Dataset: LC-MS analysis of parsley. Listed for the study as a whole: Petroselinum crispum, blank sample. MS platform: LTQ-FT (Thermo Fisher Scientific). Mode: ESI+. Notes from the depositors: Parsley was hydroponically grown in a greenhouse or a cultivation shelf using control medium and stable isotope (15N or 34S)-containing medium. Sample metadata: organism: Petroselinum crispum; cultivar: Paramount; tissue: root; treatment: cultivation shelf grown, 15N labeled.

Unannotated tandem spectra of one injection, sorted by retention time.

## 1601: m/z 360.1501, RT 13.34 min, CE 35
idx,mz,intensity (%)
1,175.1223,8
2,197.8547,7
3,300.9602,9
4,324.7065,100
5,341.3764,8
6,342.6521,17

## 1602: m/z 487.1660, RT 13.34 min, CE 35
idx,mz,intensity (%)
1,325.3282,100
2,357.2422,81

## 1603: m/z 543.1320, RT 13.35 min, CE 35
idx,mz,intensity (%)
1,363.1250,50
2,364.1774,5
3,381.1134,100
4,382.2202,11

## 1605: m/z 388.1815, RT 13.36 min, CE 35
idx,mz,intensity (%)
1,205.0033,9
2,208.1460,18
3,210.8950,7
4,239.1978,15
5,276.9462,19
6,289.0599,92
7,306.9381,17
8,325.0079,100
9,333.4116,17
10,334.3469,8
11,352.3248,11
12,370.0067,9

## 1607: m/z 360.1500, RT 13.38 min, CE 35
idx,mz,intensity (%)
1,306.8214,100
2,324.2426,37
3,325.0814,70
4,341.3057,43
5,342.4089,76
6,343.0923,94

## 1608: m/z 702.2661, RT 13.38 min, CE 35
idx,mz,intensity (%)
1,361.3497,8
2,397.0465,9
3,532.1305,100
4,684.9578,13

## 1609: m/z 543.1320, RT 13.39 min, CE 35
idx,mz,intensity (%)
1,363.1170,49
2,364.2054,5
3,381.0991,100
4,382.2017,13

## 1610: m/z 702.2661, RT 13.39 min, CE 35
idx,mz,intensity (%)
1,412.9153,43
2,531.1268,100
3,684.2460,32

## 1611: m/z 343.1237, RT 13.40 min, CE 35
idx,mz,intensity (%)
1,126.9949,7
2,144.9267,8
3,162.8835,7
4,181.0448,10
5,259.0515,5
6,271.0356,6
7,288.8524,35
8,307.1125,4
9,324.3389,10
10,324.9458,100
11,326.0274,10

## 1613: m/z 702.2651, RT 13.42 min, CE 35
idx,mz,intensity (%)
1,451.1242,10
2,498.1861,13
3,513.3489,27
4,531.5587,14
5,532.1597,100
6,622.3537,14

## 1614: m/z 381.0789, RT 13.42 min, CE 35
idx,mz,intensity (%)
1,200.9990,100
2,201.9531,33
3,219.0341,95
4,220.0625,39
5,265.1848,4

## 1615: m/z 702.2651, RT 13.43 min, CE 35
idx,mz,intensity (%)
1,509.3182,100
2,684.8436,87

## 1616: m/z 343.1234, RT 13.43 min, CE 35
idx,mz,intensity (%)
1,181.0789,10
2,258.7935,4
3,288.9907,19
4,324.9125,100
5,325.9371,5

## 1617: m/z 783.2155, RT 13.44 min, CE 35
idx,mz,intensity (%)
1,573.1176,100

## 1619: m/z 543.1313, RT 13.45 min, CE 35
idx,mz,intensity (%)
1,363.1302,38
2,381.1183,100

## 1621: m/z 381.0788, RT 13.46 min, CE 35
idx,mz,intensity (%)
1,201.0124,100
2,201.9919,31
3,203.2105,4
4,219.0089,79
5,220.0460,26
6,265.1989,11
7,351.9325,5

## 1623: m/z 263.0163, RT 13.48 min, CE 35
idx,mz,intensity (%)
1,131.1744,11
2,132.0170,10
3,145.1846,9
4,146.8462,5
5,160.9955,15
6,171.1035,8
7,187.9437,19
8,197.8368,11
9,205.9163,14
10,208.9001,9
11,217.0905,36
12,230.9967,5
13,234.8669,5
14,238.2367,8
15,244.0333,64
16,245.1116,100
17,246.9951,24

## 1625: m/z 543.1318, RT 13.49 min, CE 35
idx,mz,intensity (%)
1,363.0933,37
2,381.1113,100

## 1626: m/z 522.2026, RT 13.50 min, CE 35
idx,mz,intensity (%)
1,179.9330,11
2,288.1038,21
3,288.7527,23
4,324.8521,100
5,342.9962,35
6,442.3730,24
7,486.6777,11
8,487.3477,12
9,504.4831,9

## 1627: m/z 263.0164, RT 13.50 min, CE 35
idx,mz,intensity (%)
1,127.0420,6
2,145.0728,7
3,149.0142,11
4,161.0233,9
5,171.2200,8
6,187.7874,5
7,200.9706,4
8,205.9983,5
9,215.9140,8
10,217.0067,17
11,219.2357,6
12,221.2736,6
13,244.0423,8
14,245.0507,100

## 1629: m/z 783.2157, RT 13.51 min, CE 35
idx,mz,intensity (%)
1,279.0150,91
2,764.8510,100

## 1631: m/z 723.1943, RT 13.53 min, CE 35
idx,mz,intensity (%)
1,438.1754,56
2,509.2551,38
3,524.8809,55
4,551.3427,47
5,664.3165,100
6,679.0873,33

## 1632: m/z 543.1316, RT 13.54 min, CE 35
idx,mz,intensity (%)
1,363.1232,32
2,371.2076,6
3,381.1467,100

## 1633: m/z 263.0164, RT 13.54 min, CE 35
idx,mz,intensity (%)
1,95.0379,6
2,98.9529,6
3,111.0885,5
4,129.0946,7
5,131.0462,10
6,145.0754,16
7,149.0620,8
8,150.9219,4
9,161.1056,5
10,169.0284,4
11,171.0614,5
12,173.1163,4
13,181.1487,6
14,191.1600,10
15,201.0839,4
16,202.1347,12
17,206.1301,13
18,216.0912,6
19,217.0036,24
20,219.1295,11
21,226.2614,6
22,233.2102,6
23,235.1702,5
24,244.1875,50
25,245.1417,100
26,247.2127,9
27,254.2613,11

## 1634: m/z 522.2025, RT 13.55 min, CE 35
idx,mz,intensity (%)
1,257.9317,20
2,324.9070,100
3,360.7640,22
4,419.1304,14
5,442.4442,16
6,486.9564,14

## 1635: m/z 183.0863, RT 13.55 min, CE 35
idx,mz,intensity (%)
1,128.9904,9
2,146.9217,55
3,164.9399,100

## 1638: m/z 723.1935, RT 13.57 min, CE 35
idx,mz,intensity (%)
1,360.0602,100
2,381.0602,43
3,440.9449,55
4,471.2395,64
5,560.0591,47
6,662.3828,51
7,704.9302,84

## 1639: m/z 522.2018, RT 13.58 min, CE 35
idx,mz,intensity (%)
1,270.3351,94
2,289.2036,100
3,296.1269,53
4,325.2585,49
5,343.1760,79
6,504.4633,83

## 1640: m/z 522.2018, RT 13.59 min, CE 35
idx,mz,intensity (%)
1,271.7383,39
2,289.0479,33
3,325.0151,100
4,325.9814,45
5,342.8090,61
6,419.2245,33
7,504.9438,50
8,505.5915,30

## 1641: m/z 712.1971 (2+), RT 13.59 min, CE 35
idx,mz,intensity (%)
1,369.9789,22
2,540.3927,65
3,541.2115,100
4,739.2534,5

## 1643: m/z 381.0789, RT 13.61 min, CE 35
idx,mz,intensity (%)
1,201.0008,100
2,219.0299,71
3,264.1455,5
4,265.1995,28
5,345.1575,5
6,363.1682,22

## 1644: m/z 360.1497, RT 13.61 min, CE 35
idx,mz,intensity (%)
1,144.9143,4
2,181.0600,7
3,198.9616,5
4,259.0638,5
5,273.1789,7
6,276.8969,4
7,288.9990,19
8,306.9048,15
9,324.3087,21
10,324.9177,100
11,325.9227,7
12,342.2502,15
13,342.8660,91
14,343.9436,8

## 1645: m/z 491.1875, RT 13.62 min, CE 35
idx,mz,intensity (%)
1,149.0774,100
2,238.3578,19
3,327.1611,8

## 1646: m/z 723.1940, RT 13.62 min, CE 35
idx,mz,intensity (%)
1,350.7826,79
2,501.0492,43
3,543.3194,100
4,627.5190,34

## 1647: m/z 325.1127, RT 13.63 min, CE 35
idx,mz,intensity (%)
1,162.9218,8
2,268.1588,100
3,269.1325,19
4,270.9904,5
5,288.8251,21

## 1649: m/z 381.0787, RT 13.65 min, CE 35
idx,mz,intensity (%)
1,200.9387,100
2,219.0118,89
3,265.1475,30
4,321.1488,4
5,362.3286,7
6,363.2290,29

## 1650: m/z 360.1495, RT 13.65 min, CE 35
idx,mz,intensity (%)
1,127.0147,4
2,181.0428,5
3,198.9803,6
4,288.9018,9
5,306.8515,11
6,324.7907,100
7,325.8741,7
8,342.7907,100
9,343.8283,9

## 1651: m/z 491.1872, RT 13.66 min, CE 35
idx,mz,intensity (%)
1,148.9953,100
2,241.2047,8
3,361.3050,14
4,472.7480,7

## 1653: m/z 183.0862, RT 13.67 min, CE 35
idx,mz,intensity (%)
1,128.9429,10
2,146.9190,58
3,164.9364,100

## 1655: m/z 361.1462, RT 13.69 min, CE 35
idx,mz,intensity (%)
1,181.0217,5
2,199.0226,6
3,288.9931,12
4,306.9518,9
5,324.8267,100
6,325.8271,9
7,342.7922,93
8,343.8940,7

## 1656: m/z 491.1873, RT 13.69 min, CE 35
idx,mz,intensity (%)
1,148.9970,100
2,239.9412,12
3,263.3201,13
4,401.2744,6
5,419.1734,8
6,473.2751,15

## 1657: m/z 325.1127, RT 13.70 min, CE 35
idx,mz,intensity (%)
1,162.9026,5
2,268.1203,100
3,269.1681,19
4,289.0314,11

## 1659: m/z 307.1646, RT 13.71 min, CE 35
idx,mz,intensity (%)
1,130.9084,50
2,191.0619,85
3,200.9753,22
4,229.0779,6
5,233.2377,40
6,247.0645,16
7,260.2034,4
8,261.1594,100
9,289.2526,25

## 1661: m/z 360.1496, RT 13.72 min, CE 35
idx,mz,intensity (%)
1,105.9967,6
2,180.0602,7
3,201.9466,5
4,274.2512,7
5,324.9087,100
6,342.9821,77

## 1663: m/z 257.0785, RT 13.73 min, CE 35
idx,mz,intensity (%)
1,124.9033,100

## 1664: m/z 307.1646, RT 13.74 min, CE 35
idx,mz,intensity (%)
1,131.0227,47
2,191.0788,80
3,201.0739,20
4,229.0632,6
5,233.1799,34
6,247.0865,17
7,261.1373,100
8,289.2358,32

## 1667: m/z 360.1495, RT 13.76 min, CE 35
idx,mz,intensity (%)
1,180.1580,25
2,220.8120,15
3,252.0013,13
4,325.0116,100
5,342.8071,74

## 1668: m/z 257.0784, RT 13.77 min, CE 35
idx,mz,intensity (%)
1,124.8953,100

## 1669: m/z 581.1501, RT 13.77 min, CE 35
idx,mz,intensity (%)
1,203.0077,6
2,220.9659,7
3,238.9994,100

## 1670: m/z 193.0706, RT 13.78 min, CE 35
idx,mz,intensity (%)
1,60.9606,4
2,84.9227,5
3,85.9107,4
4,86.8828,4
5,128.9606,15
6,145.1358,10
7,146.8631,100
8,156.8755,6
9,164.9760,9
10,175.0225,16

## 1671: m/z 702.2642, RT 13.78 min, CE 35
idx,mz,intensity (%)
1,280.1215,25
2,360.9680,25
3,434.9211,39
4,437.2694,31
5,442.1328,39
6,480.8021,33
7,513.2109,76
8,532.2296,100
9,596.5139,34
10,643.4853,34
